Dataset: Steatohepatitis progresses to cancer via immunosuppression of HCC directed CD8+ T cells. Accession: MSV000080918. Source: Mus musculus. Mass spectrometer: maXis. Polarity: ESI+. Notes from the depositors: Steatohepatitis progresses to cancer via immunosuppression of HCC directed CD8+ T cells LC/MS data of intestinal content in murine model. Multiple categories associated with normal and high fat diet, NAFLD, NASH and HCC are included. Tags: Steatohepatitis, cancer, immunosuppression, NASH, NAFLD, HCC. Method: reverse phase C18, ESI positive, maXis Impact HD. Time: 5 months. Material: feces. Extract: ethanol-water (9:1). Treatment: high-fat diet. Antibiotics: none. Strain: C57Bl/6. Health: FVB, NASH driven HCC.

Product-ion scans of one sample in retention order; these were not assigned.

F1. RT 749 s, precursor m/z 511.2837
n,mass/charge,Relative
1,117.0685,2
2,125.0608,2
3,142.9380,23
4,147.1126,2
5,178.1316,2
6,256.2624,12
7,258.0722,2
8,284.2948,5
9,298.2350,2
10,312.3253,2
11,319.2632,6
12,329.1503,2
13,352.8213,2
14,379.7447,2
15,459.3492,2
16,507.4833,2
17,508.3515,4
18,508.5435,100
19,509.3072,3
20,509.4229,6
21,509.5454,28
22,511.2779,7

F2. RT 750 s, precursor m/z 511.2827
n,mass/charge,Relative
1,95.0874,2
2,142.9370,63
3,143.9371,2
4,156.0472,3
5,160.9467,3
6,175.1430,2
7,256.2599,8
8,271.2713,3
9,305.2407,2
10,340.3541,2
11,345.2511,2
12,351.1626,2
13,381.3642,2
14,426.3450,2
15,460.3506,2
16,508.4433,6
17,508.4841,8
18,508.5450,100
19,508.8884,3
20,509.4970,2
21,509.5463,50
22,511.2764,12

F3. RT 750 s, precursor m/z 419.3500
n,mass/charge,Relative
1,125.0591,8
2,135.1108,8
3,153.0540,81
4,154.0554,12
5,164.9173,6
6,181.0745,8
7,201.1529,7
8,203.0024,11
9,231.1807,4
10,244.0290,6
11,277.1388,6
12,284.8099,5
13,291.9738,6
14,369.2519,9
15,404.1825,5
16,417.3783,7
17,419.3544,100

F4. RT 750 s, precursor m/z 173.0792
n,mass/charge,Relative
1,113.0350,11
2,113.0719,6
3,130.0610,24
4,131.0589,4
5,133.9275,12
6,173.0773,100

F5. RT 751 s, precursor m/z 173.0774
n,mass/charge,Relative
1,104.0548,18
2,130.0628,45
3,151.9303,9
4,154.0551,11
5,173.0773,100

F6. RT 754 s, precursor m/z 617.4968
n,mass/charge,Relative
1,93.0676,7
2,123.1165,11
3,161.1278,8
4,164.9243,7
5,203.1738,7
6,215.0003,8
7,219.1693,7
8,265.0770,11
9,278.6896,7
10,338.1709,11
11,419.3860,7
12,459.4124,7
13,473.4010,7
14,537.4335,8
15,585.5298,8
16,613.4723,7
17,614.4429,7
18,614.5170,12
19,615.4247,25
20,615.4881,13
21,615.5303,49
22,617.4891,100

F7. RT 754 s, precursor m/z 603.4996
n,mass/charge,Relative
1,119.0839,26
2,139.1090,19
3,153.1009,16
4,264.1882,16
5,273.9296,19
6,278.2202,16
7,279.2265,27
8,307.2574,19
9,349.3208,19
10,389.3418,67
11,391.3531,17
12,489.3865,27
13,490.4053,23
14,585.4956,32
15,586.5194,27
16,587.5043,57
17,589.4058,18
18,600.4957,47
19,601.3969,26
20,601.4807,99
21,601.5209,66
22,603.5021,100

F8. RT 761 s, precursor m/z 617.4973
n,mass/charge,Relative
1,133.0991,13
2,154.0848,9
3,179.1803,12
4,311.2428,9
5,323.2352,10
6,334.2408,14
7,339.1698,14
8,345.2793,9
9,390.3483,8
10,489.3940,8
11,526.4620,9
12,558.5089,9
13,574.3165,8
14,614.0742,8
15,614.4449,10
16,614.5199,22
17,615.4067,16
18,615.4414,22
19,615.4832,19
20,615.5319,81
21,615.8306,9
22,617.4904,100

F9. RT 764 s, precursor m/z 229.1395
n,mass/charge,Relative
1,125.0769,11
2,145.9573,6
3,149.0737,8
4,172.0894,10
5,184.8881,15
6,186.9796,15
7,204.9921,7
8,229.1385,100

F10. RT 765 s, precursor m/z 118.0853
n,mass/charge,Relative
1,104.0179,5
2,118.0871,100

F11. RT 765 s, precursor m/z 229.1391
n,mass/charge,Relative
1,132.0643,6
2,142.9881,8
3,147.0961,5
4,153.1381,7
5,158.0501,9
6,186.9795,6
7,190.1104,7
8,213.1099,6
9,229.1372,100

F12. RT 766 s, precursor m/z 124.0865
n,mass/charge,Relative
1,116.9747,1
2,124.0860,100

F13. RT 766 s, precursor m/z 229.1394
n,mass/charge,Relative
1,148.0845,5
2,163.9666,7
3,186.9790,9
4,187.8300,3
5,212.1182,5
6,229.1383,100

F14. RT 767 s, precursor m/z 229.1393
n,mass/charge,Relative
1,119.9665,4
2,134.9618,7
3,149.0670,7
4,150.0640,8
5,189.1109,8
6,229.1378,100

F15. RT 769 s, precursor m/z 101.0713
n,mass/charge,Relative
1,97.5164,9
2,101.0724,100

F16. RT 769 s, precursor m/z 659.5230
n,mass/charge,Relative
1,121.1011,7
2,147.9996,7
3,159.1169,9
4,177.1613,7
5,197.0277,7
6,197.2263,7
7,231.2132,7
8,239.1248,8
9,257.1627,7
10,347.2862,7
11,377.2781,7
12,387.2828,7
13,420.2176,7
14,447.3972,8
15,454.3681,7
16,570.4898,7
17,571.5093,7
18,594.5052,8
19,612.5223,7
20,656.4846,24
21,657.5089,100
22,659.5199,94

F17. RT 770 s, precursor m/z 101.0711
n,mass/charge,Relative
1,100.0781,12
2,100.5131,3
3,101.0708,100

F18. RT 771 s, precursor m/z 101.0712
n,mass/charge,Relative
1,91.5067,8
2,101.0714,100

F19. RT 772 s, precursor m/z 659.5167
n,mass/charge,Relative
1,101.0707,6
2,109.1034,6
3,184.0464,7
4,195.0117,5
5,235.1259,6
6,334.2419,7
7,391.3153,7
8,407.3441,7
9,421.2631,6
10,511.4596,8
11,517.3832,8
12,536.4600,6
13,559.4380,11
14,567.4758,7
15,568.5219,6
16,594.5145,6
17,656.4666,7
18,656.5243,14
19,657.4097,10
20,657.5115,100
21,657.6292,6
22,659.5223,100

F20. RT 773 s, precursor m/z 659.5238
n,mass/charge,Relative
1,116.0783,6
2,149.0578,5
3,159.0571,6
4,235.1460,8
5,251.2446,6
6,399.2762,6
7,447.3930,5
8,487.4344,6
9,548.6310,6
10,576.4579,8
11,597.4991,7
12,598.4419,6
13,617.4022,5
14,629.3857,5
15,638.4035,6
16,656.4744,17
17,656.5298,21
18,657.3803,6
19,657.4218,8
20,657.5068,79
21,657.7853,10
22,659.5236,100

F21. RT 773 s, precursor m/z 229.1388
n,mass/charge,Relative
1,128.9626,8
2,145.0773,8
3,147.0872,8
4,149.0710,8
5,159.0891,9
6,182.8905,15
7,184.8876,8
8,185.1050,10
9,189.1065,16
10,214.1004,6
11,229.1405,100

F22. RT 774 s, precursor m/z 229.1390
n,mass/charge,Relative
1,129.9695,6
2,131.9765,9
3,145.9574,7
4,163.9641,4
5,184.8861,10
6,189.1148,7
7,201.1113,8
8,212.1223,6
9,229.1377,100

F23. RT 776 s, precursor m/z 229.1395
n,mass/charge,Relative
1,148.0907,10
2,160.9637,6
3,181.9717,8
4,184.8850,7
5,186.9467,8
6,186.9783,8
7,189.1070,5
8,211.1245,11
9,212.1132,7
10,229.1395,100

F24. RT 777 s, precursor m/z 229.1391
n,mass/charge,Relative
1,82.0668,9
2,147.1061,5
3,163.0001,7
4,163.9632,10
5,168.0692,7
6,184.8823,9
7,211.1278,6
8,229.1391,100

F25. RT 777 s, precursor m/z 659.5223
n,mass/charge,Relative
1,101.0717,10
2,155.1063,4
3,168.0120,4
4,238.1220,5
5,252.1253,5
6,303.2102,4
7,317.1924,5
8,365.1726,6
9,415.3634,6
10,431.3060,4
11,519.4091,5
12,567.5099,6
13,571.5018,6
14,599.5029,6
15,617.4060,7
16,621.4149,4
17,645.4654,4
18,656.5088,12
19,657.2443,5
20,657.3992,4
21,657.5017,52
22,659.5235,100

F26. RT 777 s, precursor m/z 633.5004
n,mass/charge,Relative
1,137.1362,5
2,161.1253,6
3,225.1788,6
4,279.2288,8
5,321.2743,8
6,421.3833,5
7,448.3896,5
8,525.4659,8
9,526.4588,8
10,527.4792,17
11,533.4149,7
12,543.4753,12
13,545.4896,13
14,601.5575,6
15,629.5066,8
16,630.5108,54
17,631.1893,6
18,631.3425,6
19,631.3893,5
20,631.4377,8
21,631.5105,37
22,633.5028,100

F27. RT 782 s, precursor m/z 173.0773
n,mass/charge,Relative
1,87.0456,12
2,87.0906,7
3,130.0279,7
4,130.0578,15
5,146.0685,9
6,156.0762,5
7,173.0768,100

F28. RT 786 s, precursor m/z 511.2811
n,mass/charge,Relative
1,81.0715,5
2,142.9359,44
3,148.0119,4
4,160.9467,14
5,218.1499,4
6,237.2271,8
7,256.2665,12
8,281.2099,4
9,285.2964,4
10,299.0789,4
11,340.0424,4
12,363.1556,4
13,466.4066,6
14,491.3773,5
15,492.4753,8
16,494.4959,4
17,503.2600,4
18,508.5455,100
19,509.2234,5
20,509.3176,6
21,509.5522,53
22,511.2820,10

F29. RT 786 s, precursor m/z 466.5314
n,mass/charge,Relative
1,85.1044,5
2,134.9553,4
3,138.0983,5
4,155.1444,9
5,200.0479,3
6,200.2389,2
7,213.1583,5
8,214.0511,3
9,215.1745,3
10,271.3079,5
11,284.8047,4
12,304.1587,4
13,323.7142,7
14,352.8046,4
15,406.1364,3
16,407.1611,5
17,421.3491,4
18,422.7147,4
19,451.1402,7
20,463.3981,4
21,464.4926,4
22,466.5335,100

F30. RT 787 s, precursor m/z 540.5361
n,mass/charge,Relative
1,76.0406,12
2,145.0910,9
3,171.0673,8
4,205.0203,10
5,275.1633,9
6,282.2764,17
7,283.2777,16
8,291.0960,8
9,298.2389,17
10,300.2846,41
11,327.2599,10
12,336.2400,9
13,470.6776,10
14,500.2649,10
15,502.4553,9
16,519.4854,24
17,537.3297,8
18,537.3930,27
19,537.5376,8
20,538.3408,8
21,538.4111,15
22,540.5325,100

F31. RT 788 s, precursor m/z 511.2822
n,mass/charge,Relative
1,142.9378,57
2,144.9409,9
3,154.9934,5
4,160.9450,9
5,236.2475,6
6,240.2647,6
7,243.1373,5
8,247.0951,5
9,256.2627,9
10,283.2645,5
11,284.2685,5
12,284.2925,7
13,351.2007,4
14,487.9791,5
15,492.4904,4
16,493.5279,5
17,508.3395,6
18,508.5439,100
19,508.7170,5
20,509.4633,6
21,509.5538,38
22,511.2802,25

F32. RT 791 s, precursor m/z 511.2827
n,mass/charge,Relative
1,97.0633,6
2,113.1302,5
3,142.9384,62
4,144.9342,5
5,160.9497,9
6,167.0948,6
7,197.0451,6
8,238.1489,7
9,256.2649,8
10,264.2606,10
11,265.2762,8
12,284.2899,5
13,326.3319,12
14,344.8251,5
15,374.2336,6
16,381.1201,5
17,401.2781,6
18,419.3292,6
19,461.4069,5
20,508.5398,100
21,509.5486,55
22,511.2770,14

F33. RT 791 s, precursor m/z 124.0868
n,mass/charge,Relative
1,83.0617,2
2,124.0866,100

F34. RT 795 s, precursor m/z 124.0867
n,mass/charge,Relative
1,123.0922,17
2,123.9632,3
3,124.0405,30
4,124.0646,2
5,124.0865,100

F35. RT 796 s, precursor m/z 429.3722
n,mass/charge,Relative
1,83.0885,12
2,113.0932,10
3,135.0794,10
4,145.1027,12
5,151.1492,10
6,165.0923,49
7,168.0649,13
8,174.1366,12
9,177.0894,12
10,187.1080,13
11,191.1076,33
12,191.1779,9
13,205.1203,17
14,219.1371,11
15,233.1587,12
16,271.9605,11
17,289.2209,12
18,371.1498,11
19,427.0765,9
20,427.1949,10
21,427.3039,50
22,429.3757,100

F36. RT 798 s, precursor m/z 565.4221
n,mass/charge,Relative
1,95.0890,4
2,173.0929,11
3,191.1062,8
4,258.1568,15
5,259.1594,4
6,264.2672,10
7,265.2537,10
8,282.2766,4
9,310.3070,3
10,330.2507,20
11,331.2600,3
12,405.3697,13
13,527.4762,3
14,529.4897,4
15,544.5219,8
16,545.5054,6
17,546.4947,3
18,547.5157,6
19,562.4887,3
20,563.4095,5
21,563.4586,4
22,565.4213,100

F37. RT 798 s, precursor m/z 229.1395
n,mass/charge,Relative
1,142.9899,5
2,145.9533,5
3,148.0868,7
4,150.0643,8
5,163.9622,7
6,164.9556,9
7,184.8904,7
8,186.9769,6
9,187.0403,7
10,189.1127,6
11,211.1396,3
12,214.0966,6
13,229.1383,100

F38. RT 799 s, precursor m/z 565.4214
n,mass/charge,Relative
1,173.0932,15
2,174.0979,2
3,216.1111,2
4,243.1294,3
5,252.2675,2
6,258.1602,20
7,259.1614,4
8,264.2699,3
9,265.2462,5
10,282.2773,7
11,283.2800,3
12,300.2886,2
13,310.3118,6
14,330.2510,15
15,331.2534,7
16,405.3713,8
17,544.5032,3
18,545.4887,3
19,562.4895,3
20,563.4153,2
21,563.4472,3
22,565.4224,100

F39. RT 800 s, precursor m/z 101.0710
n,mass/charge,Relative
1,98.0083,6
2,101.0708,100

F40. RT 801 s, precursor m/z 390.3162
n,mass/charge,Relative
1,105.8784,6
2,106.0656,100
3,107.0667,8
4,107.9528,8
5,108.0764,10
6,131.0821,6
7,133.0974,7
8,135.1164,7
9,149.0222,4
10,183.1121,6
11,193.1230,6
12,227.1812,5
13,255.1728,5
14,343.0480,5
15,355.2575,18
16,371.2452,6
17,373.2671,20
18,375.2607,5
19,390.3107,6

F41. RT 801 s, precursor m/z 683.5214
n,mass/charge,Relative
1,86.0978,5
2,142.1270,5
3,165.0848,4
4,209.0695,4
5,249.1150,4
6,270.0390,5
7,291.1602,5
8,295.2707,4
9,303.2691,4
10,307.2447,4
11,341.3388,4
12,433.2952,5
13,444.3469,4
14,453.4811,4
15,522.4738,4
16,545.4178,4
17,591.4310,5
18,625.4929,6
19,662.6172,5
20,681.4573,8
21,681.5382,13
22,683.5240,100

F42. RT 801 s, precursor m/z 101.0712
n,mass/charge,Relative
1,100.0753,26
2,101.0717,100

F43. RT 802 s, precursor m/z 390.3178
n,mass/charge,Relative
1,95.0841,9
2,105.0723,10
3,106.0652,100
4,109.1008,9
5,145.1025,10
6,159.1100,8
7,177.1280,8
8,181.1006,8
9,185.1334,13
10,213.1543,8
11,230.1957,9
12,236.1727,8
13,268.1879,9
14,271.2009,11
15,290.1477,19
16,327.0550,9
17,329.2377,8
18,337.2487,12
19,338.2535,8
20,340.1609,8
21,355.2635,34
22,373.2782,10

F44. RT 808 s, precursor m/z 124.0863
n,mass/charge,Relative
1,84.0562,4
2,124.0866,100

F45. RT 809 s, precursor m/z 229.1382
n,mass/charge,Relative
1,121.9718,6
2,129.9663,5
3,147.0917,5
4,160.9993,5
5,163.9613,13
6,174.0588,5
7,184.8862,4
8,186.9810,7
9,189.0664,4
10,189.1098,14
11,190.0973,6
12,196.0495,4
13,229.1392,100

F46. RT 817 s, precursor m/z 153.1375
n,mass/charge,Relative
1,153.0586,5
2,153.1055,23
3,153.1386,100

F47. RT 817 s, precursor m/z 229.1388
n,mass/charge,Relative
1,86.8877,6
2,118.9643,4
3,119.9763,12
4,128.9624,5
5,131.0635,5
6,145.9556,10
7,162.9979,7
8,163.9716,6
9,164.8682,6
10,184.8863,6
11,186.9771,3
12,188.9796,4
13,190.8984,3
14,200.1202,6
15,208.9104,4
16,214.1352,5
17,229.1380,100

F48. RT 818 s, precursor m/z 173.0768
n,mass/charge,Relative
1,130.0588,11
2,173.0766,100

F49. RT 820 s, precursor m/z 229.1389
n,mass/charge,Relative
1,135.9655,8
2,148.0851,15
3,162.0358,9
4,163.9647,25
5,189.1089,5
6,190.8949,8
7,204.9880,6
8,229.1384,100

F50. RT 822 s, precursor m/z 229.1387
n,mass/charge,Relative
1,119.9743,13
2,158.9638,5
3,162.9947,11
4,163.9621,5
5,171.0827,7
6,181.9691,3
7,186.1087,6
8,186.9798,3
9,188.1179,5
10,189.1120,15
11,214.0855,7
12,229.1374,100

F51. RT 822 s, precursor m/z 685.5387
n,mass/charge,Relative
1,101.0715,10
2,102.0695,3
3,142.9393,3
4,264.1746,3
5,324.2067,3
6,329.2456,3
7,349.0834,3
8,349.3011,3
9,377.2271,3
10,415.2749,6
11,533.6739,3
12,544.4053,3
13,551.4713,3
14,615.5298,3
15,666.5587,3
16,674.2748,5
17,676.5992,3
18,682.3227,3
19,682.5137,5
20,682.6188,6
21,683.5123,19
22,685.5359,100

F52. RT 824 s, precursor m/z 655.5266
n,mass/charge,Relative
1,129.1028,4
2,165.0976,3
3,180.1102,3
4,195.0046,3
5,289.1711,4
6,290.2878,3
7,291.1926,3
8,305.2081,4
9,340.3083,3
10,417.2443,4
11,589.4663,3
12,590.4536,3
13,612.4500,3
14,621.6122,3
15,624.3041,3
16,647.9965,3
17,652.4614,3
18,652.5037,4
19,652.5927,3
20,653.5093,33
21,653.7372,3
22,655.5309,100

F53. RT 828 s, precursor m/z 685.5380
n,mass/charge,Relative
1,127.0380,4
2,219.0390,3
3,223.1417,3
4,265.2488,3
5,267.1188,4
6,300.2874,3
7,312.9048,3
8,374.2831,3
9,379.2417,3
10,405.2955,4
11,406.2899,3
12,450.0614,3
13,477.4494,4
14,545.4271,4
15,587.4571,4
16,601.3822,3
17,664.6279,4
18,666.9444,4
19,682.5547,4
20,682.6151,7
21,683.5171,26
22,685.5402,100

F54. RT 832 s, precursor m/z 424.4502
n,mass/charge,Relative
1,123.0404,8
2,137.1275,4
3,170.0843,4
4,176.0642,4
5,200.2033,4
6,218.9229,4
7,258.8954,4
8,315.0738,5
9,359.2137,5
10,422.2120,9
11,422.3537,5
12,424.4483,100

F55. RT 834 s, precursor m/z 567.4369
n,mass/charge,Relative
1,166.7939,27
2,173.0909,43
3,244.1354,22
4,252.2654,37
5,258.1594,62
6,264.2659,71
7,265.2828,25
8,282.2869,41
9,283.2812,41
10,296.1734,24
11,299.2942,20
12,310.3054,29
13,312.2584,22
14,312.3188,21
15,326.2635,32
16,330.3309,21
17,332.2629,31
18,501.3629,20
19,546.5216,73
20,547.5344,100
21,565.4202,37
22,565.4449,40

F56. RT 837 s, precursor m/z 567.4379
n,mass/charge,Relative
1,115.9614,10
2,173.0928,49
3,191.1779,10
4,243.1325,26
5,258.1626,25
6,259.1654,34
7,264.2668,59
8,265.2777,12
9,282.2855,11
10,283.2618,11
11,300.2883,23
12,310.3034,22
13,311.3124,11
14,333.2681,16
15,384.1572,18
16,415.1050,12
17,512.5603,12
18,546.5201,58
19,547.5228,21
20,551.5220,11
21,564.4415,37
22,567.4462,100

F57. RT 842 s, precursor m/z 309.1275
n,mass/charge,Relative
1,93.0709,9
2,159.0213,8
3,167.1440,11
4,176.0666,9
5,184.8892,6
6,222.9730,8
7,227.0616,5
8,261.8768,11
9,269.0702,8
10,284.9962,8
11,288.8539,11
12,309.1305,100

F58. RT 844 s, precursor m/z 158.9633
n,mass/charge,Relative
1,90.9772,100
2,158.9659,18

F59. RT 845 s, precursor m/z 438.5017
n,mass/charge,Relative
1,82.9468,4
2,154.0522,4
3,165.0649,7
4,228.9628,5
5,293.0921,5
6,312.0394,4
7,317.3135,3
8,321.1448,4
9,362.2941,5
10,390.7743,2
11,434.5333,3
12,436.0081,4
13,438.5022,100

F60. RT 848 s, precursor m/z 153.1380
n,mass/charge,Relative
1,121.0471,8
2,135.9182,11
3,153.1406,100

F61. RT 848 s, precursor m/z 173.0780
n,mass/charge,Relative
1,160.1000,6
2,173.0791,100

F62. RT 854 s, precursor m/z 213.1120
n,mass/charge,Relative
1,130.0880,10
2,154.1667,11
3,158.0718,5
4,193.8770,13
5,211.0912,11
6,213.1115,100

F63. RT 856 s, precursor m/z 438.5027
n,mass/charge,Relative
1,135.0032,5
2,193.1694,6
3,208.9091,4
4,214.2464,4
5,262.9747,4
6,268.3031,4
7,302.2363,6
8,305.1805,3
9,337.1435,5
10,403.0760,4
11,434.0701,4
12,436.2489,5
13,438.5045,100
